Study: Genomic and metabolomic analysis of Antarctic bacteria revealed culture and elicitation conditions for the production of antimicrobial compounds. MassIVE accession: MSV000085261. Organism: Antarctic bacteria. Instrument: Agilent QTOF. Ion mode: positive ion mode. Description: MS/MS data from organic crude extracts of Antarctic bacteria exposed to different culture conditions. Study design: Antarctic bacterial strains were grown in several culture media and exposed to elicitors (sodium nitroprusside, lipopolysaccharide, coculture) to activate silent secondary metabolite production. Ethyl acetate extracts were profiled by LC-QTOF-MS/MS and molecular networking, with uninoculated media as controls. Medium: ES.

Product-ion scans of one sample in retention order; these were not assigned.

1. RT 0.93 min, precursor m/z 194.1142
77.0378 (999), 51.0225 (955), 72.9387 (575), 58.0622 (548), 78.0395 (464), 53.0368 (453), 55.0149 (403), 68.0511 (332), 115.0508 (261), 139.0476 (248), 79.0436 (241), 56.9408 (207), 89.0405 (201), 79.0527 (164)

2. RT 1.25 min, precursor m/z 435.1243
96.9441 (999), 143.0265 (531), 130.0244 (526), 152.8753 (247)

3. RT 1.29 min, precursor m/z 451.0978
70.0572 (999), 83.0749 (691), 138.9245 (542), 56.0160 (517), 180.9060 (426), 121.0158 (258), 248.8149 (202), 332.0815 (146), 174.9133 (50), 343.0928 (35)

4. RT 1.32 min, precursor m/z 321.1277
115.0537 (999), 111.0398 (750), 65.0384 (632), 77.0420 (545), 116.0580 (532), 142.0693 (495), 103.0512 (322), 165.0668 (301), 154.0703 (268), 129.0647 (155), 92.0537 (155), 55.0196 (114), 141.0711 (89), 55.0536 (68)

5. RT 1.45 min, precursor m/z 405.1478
91.0457 (999), 67.0461 (725), 159.0631 (415), 79.0444 (356), 114.1375 (340), 145.0499 (336), 107.0716 (328), 107.0371 (318), 116.0509 (282), 69.0240 (269), 115.0439 (252), 133.0438 (240), 141.0705 (239), 123.0327 (229)

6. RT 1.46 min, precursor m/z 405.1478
55.0112 (999), 69.0224 (520), 95.0377 (513), 95.0747 (454), 91.0409 (368), 67.0488 (357), 77.0270 (321), 147.0595 (309), 115.0378 (303), 133.0485 (290), 83.0379 (271), 128.0453 (265), 96.0405 (242), 117.0578 (242)

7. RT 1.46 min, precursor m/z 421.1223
55.0474 (999), 91.0435 (369), 251.0593 (360), 277.1046 (325), 197.0517 (301), 150.9664 (293), 55.0132 (198), 249.0799 (189), 109.0914 (179), 234.0566 (147), 154.9978 (127), 161.0479 (73), 129.0592 (67), 138.0149 (47)

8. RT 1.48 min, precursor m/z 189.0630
65.0317 (999), 51.0169 (771), 75.0138 (749), 77.0292 (509), 76.0155 (271), 78.0346 (225), 50.0120 (175), 91.0477 (165), 108.9719 (154), 72.9248 (142), 52.0255 (129), 63.0175 (121), 71.9184 (108), 102.0236 (102)

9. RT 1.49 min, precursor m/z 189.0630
74.0060 (999), 65.0285 (916), 115.0386 (365), 102.0219 (339), 62.0052 (271), 51.0145 (269), 63.0178 (248), 79.0476 (244), 64.0202 (197), 119.1379 (196), 75.0147 (167), 117.0424 (166), 143.0605 (112), 103.0347 (83)

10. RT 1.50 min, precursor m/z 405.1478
157.0390 (999), 53.0340 (950), 105.0553 (870), 118.0514 (858), 117.0554 (853), 128.0444 (698), 91.0413 (633), 135.0617 (567), 73.0303 (524), 118.9931 (509), 69.0617 (433), 55.0110 (429), 67.0452 (394), 55.0440 (378)

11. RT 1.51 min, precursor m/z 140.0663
63.0213 (999), 74.0114 (554), 51.0219 (451), 77.0369 (441), 78.0324 (302), 95.9185 (257), 58.0654 (248), 78.0451 (233), 50.0141 (145), 72.9354 (37)

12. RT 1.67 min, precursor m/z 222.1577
91.0524 (999), 77.0376 (941), 58.0669 (901), 51.0228 (859), 53.0370 (850), 65.0380 (680), 115.0509 (510), 141.0728 (316), 68.0488 (251), 92.0440 (247), 55.9359 (199), 154.0741 (161), 152.0625 (161), 165.0668 (133)

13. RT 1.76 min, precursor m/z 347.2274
67.0514 (999), 100.0456 (635), 195.0739 (590), 91.0585 (512), 149.0056 (478), 229.0824 (405), 117.0639 (378), 92.0603 (366), 289.0969 (324), 160.0893 (316), 88.0182 (278), 53.0370 (241), 241.0728 (227), 223.0505 (221)

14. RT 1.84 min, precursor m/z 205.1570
77.0059 (999), 65.0108 (457), 91.0145 (362), 115.0070 (278), 50.9997 (263), 62.9952 (232), 106.0189 (209), 105.0281 (204), 55.0343 (190), 128.0090 (189), 60.9814 (165), 78.0073 (159), 81.0265 (157), 74.9902 (154)

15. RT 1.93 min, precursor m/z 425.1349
77.0281 (999), 68.0478 (595), 69.0598 (493), 65.0294 (442), 145.0822 (429), 95.0715 (312), 81.0599 (303), 129.0518 (260), 170.0938 (259), 55.0108 (211), 158.0878 (209), 249.0526 (197), 132.0738 (196), 156.0693 (172)

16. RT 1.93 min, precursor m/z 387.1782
105.0586 (999), 79.0454 (431), 77.0298 (423), 103.0424 (154), 91.0446 (54), 106.0619 (51), 80.0474 (46), 104.0480 (27), 78.0352 (27), 51.0178 (24), 53.0326 (23)

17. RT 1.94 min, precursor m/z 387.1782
105.0584 (999), 79.0458 (560), 77.0295 (439), 103.0415 (186), 106.0607 (67), 78.0339 (49), 91.0439 (48), 104.0481 (25)

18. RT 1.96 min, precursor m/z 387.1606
105.0584 (999), 77.0297 (440), 79.0451 (344), 91.0436 (176), 103.0425 (171), 106.0593 (128), 117.0554 (46), 65.0310 (42), 123.0349 (38), 104.0434 (33), 93.0626 (32), 121.0487 (31), 51.0157 (27), 144.0809 (26)

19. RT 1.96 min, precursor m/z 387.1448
105.0594 (999), 79.0467 (639), 77.0305 (239), 91.0448 (185), 103.0415 (170), 141.0579 (91), 104.0458 (86), 117.0537 (62), 115.0447 (50), 56.0500 (44), 92.0477 (40), 156.0802 (37), 145.0457 (37), 106.0602 (37)

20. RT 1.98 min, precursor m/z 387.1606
105.0577 (999), 77.0291 (454), 79.0441 (391), 103.0419 (185), 106.0599 (120), 91.0422 (74), 51.0168 (64), 80.0473 (39), 55.0108 (38), 69.0248 (29), 104.0486 (28), 78.0327 (28), 119.0763 (28), 65.0311 (23)

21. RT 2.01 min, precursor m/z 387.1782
105.0582 (999), 77.0297 (485), 79.0454 (311), 103.0427 (173), 91.0448 (120), 93.0585 (57), 106.0612 (50), 69.0242 (30), 51.0167 (27), 55.0476 (22), 53.0315 (21), 78.0329 (21)

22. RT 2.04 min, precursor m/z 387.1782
105.0588 (999), 77.0300 (577), 79.0455 (345), 103.0436 (211), 91.0435 (67), 80.0497 (64), 78.0331 (56), 65.0312 (54), 51.0156 (43), 106.0608 (41), 93.0597 (30), 104.0461 (26)

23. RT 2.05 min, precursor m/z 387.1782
105.0580 (999), 77.0294 (484), 79.0457 (409), 103.0416 (173), 91.0436 (73), 106.0604 (65), 78.0308 (46), 51.0169 (43), 104.0460 (29), 80.0491 (23), 93.0612 (23)

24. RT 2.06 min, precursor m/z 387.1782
105.0581 (999), 77.0296 (476), 79.0450 (476), 103.0417 (220), 106.0623 (108), 91.0427 (59), 78.0313 (51), 51.0168 (48), 53.0337 (25), 80.0477 (20)

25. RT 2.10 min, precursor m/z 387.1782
105.0582 (999), 79.0451 (517), 77.0300 (428), 103.0431 (209), 106.0606 (125), 91.0426 (100), 78.0322 (93), 104.0449 (23), 51.0198 (22), 80.0478 (20)

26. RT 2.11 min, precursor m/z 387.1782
105.0591 (999), 77.0310 (396), 79.0462 (299), 103.0435 (172), 106.0616 (57), 80.0496 (48), 91.0447 (42), 78.0322 (31), 107.0638 (24), 55.0109 (23), 51.0153 (22)

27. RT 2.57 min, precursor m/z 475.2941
57.0794 (999), 77.0512 (523), 91.0696 (204), 95.0651 (168), 152.0864 (159), 153.0938 (129), 251.0877 (107), 105.0859 (71), 175.0497 (70), 133.1196 (58), 92.0705 (52), 72.0560 (52), 119.1036 (45), 215.0586 (44)

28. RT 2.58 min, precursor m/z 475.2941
57.0791 (999), 77.0515 (183), 251.0894 (175), 91.0679 (133), 95.0627 (96), 153.0940 (86), 152.0849 (69), 175.0447 (61), 105.0902 (57), 215.0634 (46), 176.0471 (40), 69.0812 (38), 55.0630 (31), 117.0889 (31)

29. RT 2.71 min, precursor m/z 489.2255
105.0572 (999), 77.0292 (109), 79.0449 (101), 103.0421 (63), 91.0420 (58), 106.0602 (45), 119.0350 (41)

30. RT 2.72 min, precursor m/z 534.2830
105.0587 (999), 55.0479 (154), 93.0585 (102), 106.0606 (99), 119.0344 (96), 91.0434 (92), 85.0191 (89), 83.0410 (78), 77.0292 (60), 103.0425 (57), 79.0433 (57), 69.0264 (54), 143.0681 (37), 61.0218 (32)

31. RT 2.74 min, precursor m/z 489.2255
105.0690 (999), 79.0529 (180), 77.0383 (124), 119.0475 (90), 91.0522 (67), 103.0538 (56), 106.0717 (52), 51.0219 (28), 81.0321 (24)

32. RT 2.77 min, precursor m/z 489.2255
105.0693 (999), 79.0529 (160), 77.0381 (132), 91.0531 (91), 106.0714 (74), 103.0535 (71), 119.0490 (41)

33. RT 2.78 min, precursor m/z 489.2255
105.0688 (999), 77.0379 (146), 79.0529 (125), 106.0717 (107), 91.0530 (80), 103.0523 (63), 51.0228 (33), 104.0577 (27), 119.0490 (27), 93.0671 (21)

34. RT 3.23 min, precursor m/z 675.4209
107.0831 (999), 69.0323 (425), 85.0300 (313), 135.0800 (298), 109.0601 (235), 113.0203 (229), 88.0720 (203), 91.0522 (203), 65.0349 (183), 162.0907 (172), 168.1329 (171), 143.1582 (154), 108.0832 (139), 420.1830 (90)

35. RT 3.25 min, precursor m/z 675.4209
105.0675 (999), 121.0625 (388), 96.0878 (229), 230.0773 (203), 262.1458 (181), 57.0300 (170), 315.8207 (45)

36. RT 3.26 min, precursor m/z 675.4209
121.0628 (999), 85.0276 (503), 91.0516 (372), 129.0458 (241), 147.0751 (196), 93.0717 (165), 132.0824 (162), 147.1119 (35)
